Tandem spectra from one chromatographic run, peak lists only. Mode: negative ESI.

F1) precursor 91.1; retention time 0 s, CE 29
70.9;1 / 90.7;100

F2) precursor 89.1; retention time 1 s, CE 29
88.0;12 / 88.7;100

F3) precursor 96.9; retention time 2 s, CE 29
52.8;3 / 96.8;100

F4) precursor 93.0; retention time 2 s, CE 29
72.9;1 / 92.8;100

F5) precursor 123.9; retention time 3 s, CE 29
61.7;100 / 78.5;4 / 79.6;69 / 92.9;2 / 105.0;3 / 123.8;41

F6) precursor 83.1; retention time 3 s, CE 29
82.8;100

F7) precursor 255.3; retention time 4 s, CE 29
85.1;5 / 88.9;9 / 154.9;13 / 168.3;8 / 170.2;5 / 184.1;3 / 193.2;8 / 194.2;11 / 197.2;8 / 208.3;5 / 213.0;15 / 219.0;5 / 226.2;12 / 227.9;10 / 231.9;3 / 236.9;48 / 238.0;28 / 255.2;100

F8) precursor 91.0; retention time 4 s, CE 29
59.9;1 / 89.0;1 / 90.6;100

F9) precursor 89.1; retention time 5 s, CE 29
58.9;1 / 70.9;1 / 88.9;100

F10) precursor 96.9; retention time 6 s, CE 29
52.8;2 / 63.9;1 / 96.7;100

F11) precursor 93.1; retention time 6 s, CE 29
91.9;3 / 92.8;100

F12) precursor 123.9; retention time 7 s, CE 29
59.9;5 / 61.8;100 / 79.2;27 / 79.8;78 / 91.0;2 / 103.8;11 / 105.0;8 / 105.8;6 / 123.9;59

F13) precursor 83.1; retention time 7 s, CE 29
82.1;4 / 82.7;100

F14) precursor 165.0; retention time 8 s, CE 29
60.7;13 / 73.7;12 / 74.8;25 / 86.9;13 / 92.9;13 / 101.9;100 / 102.9;25 / 119.7;14 / 121.0;68 / 122.0;20 / 132.9;18 / 136.1;19 / 136.8;84 / 137.9;13 / 146.0;15 / 147.0;25 / 148.8;98 / 165.0;24

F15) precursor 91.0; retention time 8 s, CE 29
89.1;1 / 90.7;100

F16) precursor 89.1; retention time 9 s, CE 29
75.9;100

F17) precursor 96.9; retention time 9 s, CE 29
52.7;3 / 96.6;100

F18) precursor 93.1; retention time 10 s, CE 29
73.9;1 / 92.7;100

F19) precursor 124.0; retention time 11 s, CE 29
61.7;100 / 76.8;3 / 79.5;67 / 91.9;2 / 104.8;6 / 122.1;3 / 123.9;52

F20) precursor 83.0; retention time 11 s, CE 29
82.6;100

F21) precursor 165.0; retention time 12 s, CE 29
60.8;13 / 73.7;16 / 74.8;26 / 84.7;12 / 92.8;26 / 100.9;19 / 101.8;97 / 102.8;30 / 120.9;74 / 122.0;19 / 132.9;32 / 133.9;13 / 135.9;27 / 136.9;88 / 147.0;23 / 148.1;20 / 148.9;100 / 164.8;32

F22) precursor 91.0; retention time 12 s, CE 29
89.9;8 / 90.7;100

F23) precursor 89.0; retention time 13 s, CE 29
87.7;6 / 88.9;100

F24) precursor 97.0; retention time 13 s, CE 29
52.8;4 / 96.7;100

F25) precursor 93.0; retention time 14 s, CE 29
61.0;1 / 92.8;100

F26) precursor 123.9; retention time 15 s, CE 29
59.8;2 / 61.2;20 / 61.8;100 / 79.6;88 / 92.8;5 / 103.7;2 / 105.0;10 / 123.7;58

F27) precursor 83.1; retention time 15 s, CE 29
82.7;100

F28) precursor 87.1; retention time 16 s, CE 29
85.7;4 / 86.7;100

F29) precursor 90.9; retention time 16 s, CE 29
72.0;1 / 90.6;100

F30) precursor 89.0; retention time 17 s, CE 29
58.9;1 / 88.8;100

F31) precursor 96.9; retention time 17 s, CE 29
52.8;4 / 96.7;100

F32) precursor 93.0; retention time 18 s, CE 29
77.1;1 / 92.8;100

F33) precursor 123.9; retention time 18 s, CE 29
61.8;100 / 79.5;66 / 90.8;3 / 92.8;3 / 104.6;9 / 123.8;31

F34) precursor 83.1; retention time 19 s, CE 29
82.7;100

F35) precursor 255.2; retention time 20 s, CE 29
114.0;3 / 114.8;6 / 119.9;3 / 126.6;2 / 136.7;5 / 155.2;9 / 170.5;2 / 195.2;13 / 209.0;9 / 211.1;2 / 212.2;10 / 225.9;8 / 237.1;27 / 238.3;6 / 241.4;4 / 243.0;3 / 255.1;100

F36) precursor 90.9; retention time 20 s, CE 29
59.0;1 / 61.0;1 / 71.9;1 / 90.7;100

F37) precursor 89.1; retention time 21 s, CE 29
88.0;11 / 88.7;100

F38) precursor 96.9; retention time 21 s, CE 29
52.6;4 / 96.6;100

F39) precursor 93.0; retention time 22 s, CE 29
64.9;1 / 72.9;1 / 73.9;1 / 92.7;100

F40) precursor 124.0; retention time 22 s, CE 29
59.7;3 / 61.7;100 / 79.6;71 / 104.8;9 / 124.0;35

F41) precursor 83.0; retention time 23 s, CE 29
81.8;2 / 82.8;100

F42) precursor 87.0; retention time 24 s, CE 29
85.8;9 / 86.8;100

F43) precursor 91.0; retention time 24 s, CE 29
61.0;1 / 70.9;1 / 90.7;100

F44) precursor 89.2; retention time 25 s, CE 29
87.9;4 / 88.8;100

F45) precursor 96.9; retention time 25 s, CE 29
52.6;4 / 96.7;100

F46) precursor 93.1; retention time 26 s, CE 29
61.9;1 / 73.0;1 / 92.7;100

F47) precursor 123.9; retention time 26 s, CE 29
60.0;3 / 60.7;3 / 61.7;100 / 79.1;15 / 79.7;75 / 96.9;2 / 104.7;16 / 105.7;3 / 123.9;50

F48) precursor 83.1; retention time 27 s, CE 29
81.7;2 / 82.8;100

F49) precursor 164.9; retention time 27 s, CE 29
73.9;22 / 74.8;18 / 93.0;9 / 99.9;8 / 100.9;13 / 101.8;76 / 102.9;16 / 118.8;12 / 120.8;54 / 132.3;26 / 133.0;19 / 136.0;19 / 136.9;100 / 146.1;15 / 147.1;32 / 148.8;95 / 149.9;11 / 165.0;38

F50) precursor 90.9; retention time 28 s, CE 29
90.0;9 / 90.9;100

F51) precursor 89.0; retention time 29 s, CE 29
87.9;9 / 88.8;100

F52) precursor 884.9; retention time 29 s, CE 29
830.3;100

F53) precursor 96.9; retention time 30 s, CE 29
52.7;4 / 96.7;100

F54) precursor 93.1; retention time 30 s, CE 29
59.9;1 / 61.0;1 / 92.8;100

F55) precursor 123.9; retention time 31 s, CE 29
59.9;3 / 61.7;100 / 79.5;63 / 93.7;2 / 104.9;11 / 123.8;45

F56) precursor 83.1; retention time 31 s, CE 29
82.8;100

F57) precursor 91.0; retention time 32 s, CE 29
58.9;1 / 90.8;100

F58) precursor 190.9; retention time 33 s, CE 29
110.8;100 / 172.8;27

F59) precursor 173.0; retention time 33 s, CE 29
84.8;3 / 110.8;49 / 128.8;100 / 129.9;2

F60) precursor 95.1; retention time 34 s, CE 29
58.7;5 / 63.8;5 / 85.7;6 / 86.8;1 / 94.7;100

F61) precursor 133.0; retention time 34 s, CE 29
114.9;13 / 132.9;100

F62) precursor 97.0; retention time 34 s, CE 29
79.0;1 / 87.0;1 / 96.7;100

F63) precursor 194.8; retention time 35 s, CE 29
96.7;100

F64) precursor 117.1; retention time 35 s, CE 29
70.9;1 / 72.0;1 / 72.9;1 / 116.7;100

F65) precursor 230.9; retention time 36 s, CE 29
96.8;100 / 132.9;27

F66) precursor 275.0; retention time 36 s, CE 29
114.8;10 / 158.1;41 / 158.9;100 / 159.8;5 / 256.9;7

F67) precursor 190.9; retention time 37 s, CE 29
84.9;7 / 86.8;2 / 92.8;4 / 110.8;100 / 126.9;10 / 128.9;12 / 146.8;20 / 170.9;3 / 172.8;38 / 190.9;6

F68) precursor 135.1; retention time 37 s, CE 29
74.8;2 / 88.0;1 / 88.9;3 / 115.8;3 / 116.8;8 / 134.8;100

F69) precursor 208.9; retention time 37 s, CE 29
134.9;4 / 145.8;19 / 164.8;4 / 190.8;100

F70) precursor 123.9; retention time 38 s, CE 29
61.7;100 / 78.8;8 / 79.7;64 / 123.7;66

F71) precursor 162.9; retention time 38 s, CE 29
61.6;77 / 117.8;69 / 118.8;3 / 162.7;100

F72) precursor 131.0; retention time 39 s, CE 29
61.8;1 / 112.9;12 / 130.9;100

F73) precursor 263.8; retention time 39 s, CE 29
162.8;100 / 218.6;12

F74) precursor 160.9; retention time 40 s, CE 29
116.7;100

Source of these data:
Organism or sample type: Nicotiana tabacum
Preparation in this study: Lyophilized leaf (6 mg) extracted in methanol with recovery standards on a MicroLab STAR system; split for LC and GC. LC-MS on Thermo LTQ in positive and negative ion modes.
Sample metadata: method: LC-MS negative ion mode, Thermo LTQ; material: leaf; strain: White Burley
Title: M-CMV infected Nicotiana tabacum
